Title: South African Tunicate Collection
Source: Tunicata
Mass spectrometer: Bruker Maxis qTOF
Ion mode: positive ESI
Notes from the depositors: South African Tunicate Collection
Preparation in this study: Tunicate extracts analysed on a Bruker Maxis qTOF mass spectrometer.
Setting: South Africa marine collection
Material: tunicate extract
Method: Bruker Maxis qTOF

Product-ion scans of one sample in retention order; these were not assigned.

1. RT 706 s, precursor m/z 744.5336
strong (>30%): 251.0941 709.3818 744.5401
medium (5-30%): 205.0882 216.1075 252.0965 308.1537 684.5228 685.5304 742.5257

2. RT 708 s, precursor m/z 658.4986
strong (>30%): 179.0707 207.0658 225.0773 437.2175 489.3182 549.3423 601.4476 656.4908 658.5036
medium (5-30%): 377.1917

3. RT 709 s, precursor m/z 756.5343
strong (>30%): 711.3860 712.3867 756.5392
medium (5-30%): 149.0450 281.0518 299.0662 300.0668 320.1507 505.1115 584.3889

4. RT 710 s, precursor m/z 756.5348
strong (>30%): 320.1510 756.5383
medium (5-30%): 274.1429 359.0315 584.3934 644.4116 696.5203 697.5239 711.3760 712.3872

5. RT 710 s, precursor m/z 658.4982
strong (>30%): 207.0655 225.0775 489.3182 546.3812 549.3418 601.4468 658.5039
medium (5-30%): 189.0546 377.1945 602.4483

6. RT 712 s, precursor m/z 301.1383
strong (>30%): 212.2382 299.1060 299.2072

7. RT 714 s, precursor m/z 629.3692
strong (>30%): 629.3762
medium (5-30%): 413.2730 626.4684 627.3461 627.5404

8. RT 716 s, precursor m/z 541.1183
strong (>30%): 541.1221
medium (5-30%): 99.8711 147.0636 281.2980 283.0461 301.0587 420.0362 505.1017 522.1359 539.2651

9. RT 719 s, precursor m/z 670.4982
strong (>30%): 670.4989
medium (5-30%): 311.2930 316.1164 334.1294 446.2477 448.2552 558.3721 559.3748
weak (<5%): 447.2456 560.3779

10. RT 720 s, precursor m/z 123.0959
strong (>30%): 103.9546 106.0641 107.0723 123.0942
medium (5-30%): 105.9502 108.0727 120.0783 121.0861

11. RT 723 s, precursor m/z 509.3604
strong (>30%): 509.3632
medium (5-30%): 314.7971 506.4153 507.2159 507.3162

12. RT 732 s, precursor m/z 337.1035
strong (>30%): 337.1070
medium (5-30%): 138.0686 277.1346 299.0880 335.1896 335.2970
weak (<5%): 224.1395

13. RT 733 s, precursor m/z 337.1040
strong (>30%): 337.1048
medium (5-30%): 164.9944 256.2580

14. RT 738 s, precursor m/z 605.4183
strong (>30%): 603.4379 605.4211
medium (5-30%): 369.2076

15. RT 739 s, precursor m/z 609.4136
strong (>30%): 609.4109
medium (5-30%): 369.2024
weak (<5%): 266.9933 292.1034 294.2522 441.2213 605.4181 606.4223 607.4440 607.5067

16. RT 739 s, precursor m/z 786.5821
strong (>30%): 279.0847 617.3960 674.4448 677.4169 786.5799
medium (5-30%): 376.1679 565.2929 678.4065 725.6639 784.5636

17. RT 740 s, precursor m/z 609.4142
strong (>30%): 609.4138
weak (<5%): 285.0166 369.2041 370.2179 441.2256 560.2781 606.4239 607.3375 607.5095 607.5879

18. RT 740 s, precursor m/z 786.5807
strong (>30%): 207.0975 279.0857 617.4092 677.4245 729.5201 786.5823
medium (5-30%): 235.0949 297.0979 618.3937 674.4510

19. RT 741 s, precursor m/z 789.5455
strong (>30%): 279.0859 789.5474
medium (5-30%): 297.0990 617.3976 618.4006 677.4236 678.4226 729.5277 786.5857 787.5875

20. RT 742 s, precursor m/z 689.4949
strong (>30%): 689.4960
medium (5-30%): 389.0228 449.2331 465.2413 467.2509 577.3644 578.3655 579.3902 686.4256 687.5164

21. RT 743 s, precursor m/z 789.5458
strong (>30%): 789.5488
medium (5-30%): 279.0875 297.0956 617.4040 677.4227 729.5324 786.5845 787.5957
weak (<5%): 217.0871 730.5375

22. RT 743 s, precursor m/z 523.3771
strong (>30%): 523.3781
weak (<5%): 330.8462

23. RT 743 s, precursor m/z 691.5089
strong (>30%): 691.5094
medium (5-30%): 395.1860 467.2605 577.3621 579.3840 580.3975 687.5055 688.5529 689.5003
weak (<5%): 465.2317

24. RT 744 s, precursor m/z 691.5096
strong (>30%): 579.3881 689.5035 691.5128
medium (5-30%): 465.2440 467.2615 554.1409 577.3787 578.3816 580.3863 581.3950

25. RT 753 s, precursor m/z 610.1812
strong (>30%): 149.0438 221.0845 239.0953 267.0000 281.0523 285.0109 299.0644 355.0682 356.0709 610.1818

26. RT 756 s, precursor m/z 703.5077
strong (>30%): 591.3922 703.5171
medium (5-30%): 479.2648 480.2721 592.3926 701.5811
weak (<5%): 205.0982 461.2530 593.4039 700.5392

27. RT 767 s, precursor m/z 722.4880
strong (>30%): 495.2656 551.3293 663.4550 664.4560 685.4349
medium (5-30%): 439.2019 496.2694 552.3324 607.3942 686.4367

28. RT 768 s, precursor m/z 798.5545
strong (>30%): 136.1118
medium (5-30%): 122.9831 134.0959 137.1116 543.3679 543.8754 544.3768 544.8677 552.3210 749.3796

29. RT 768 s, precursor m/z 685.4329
strong (>30%): 685.4356
weak (<5%): 496.2717

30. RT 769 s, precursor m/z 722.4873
strong (>30%): 495.2661 663.4524 685.4342 686.4370
medium (5-30%): 439.2024 496.2679 551.3264 607.3923 664.4575 665.4600

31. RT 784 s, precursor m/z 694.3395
strong (>30%): 653.3220 654.3214 655.3210
medium (5-30%): 331.1461 597.2485 637.2922 639.2863 656.3226 691.4796
weak (<5%): 322.9138

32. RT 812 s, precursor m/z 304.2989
strong (>30%): 212.2395
medium (5-30%): 91.0552 173.1145 213.2462 213.2710 236.9953 254.1434

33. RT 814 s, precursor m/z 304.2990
strong (>30%): 212.2390 213.2385
medium (5-30%): 91.0571 290.1776

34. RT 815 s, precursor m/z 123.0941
strong (>30%): 106.0669 107.0752 123.0967
medium (5-30%): 46.9683 103.9563 108.0714

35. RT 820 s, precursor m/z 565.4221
strong (>30%): 565.4302
medium (5-30%): 166.8891 281.2943 282.2849 309.3309 310.3137 311.3130 327.3382 563.3550 563.3829

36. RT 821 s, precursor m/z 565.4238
strong (>30%): 565.4297
medium (5-30%): 282.2817 283.2850 309.3338 310.3150 311.3130
weak (<5%): 281.3009 312.3156 562.4124

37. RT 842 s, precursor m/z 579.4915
strong (>30%): 579.4925
medium (5-30%): 576.3596 577.3250 577.3976

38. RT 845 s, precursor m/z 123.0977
strong (>30%): 106.0668 107.0714
medium (5-30%): 94.0686 103.9571 105.9533 108.0785 123.0985
weak (<5%): 121.0869

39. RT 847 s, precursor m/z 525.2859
strong (>30%): 525.2900
medium (5-30%): 277.9299 523.2770

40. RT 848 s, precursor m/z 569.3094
strong (>30%): 569.3156
medium (5-30%): 196.0151 382.2728 566.4442 567.3029
weak (<5%): 129.9896 146.1163 226.9524 294.9385 430.9184

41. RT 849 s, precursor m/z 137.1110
strong (>30%): 106.0662 107.0753 120.0806 121.0869 122.0905 137.1137

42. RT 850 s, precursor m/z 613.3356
strong (>30%): 613.3402
medium (5-30%): 136.1130 610.4937 611.3151 611.3706
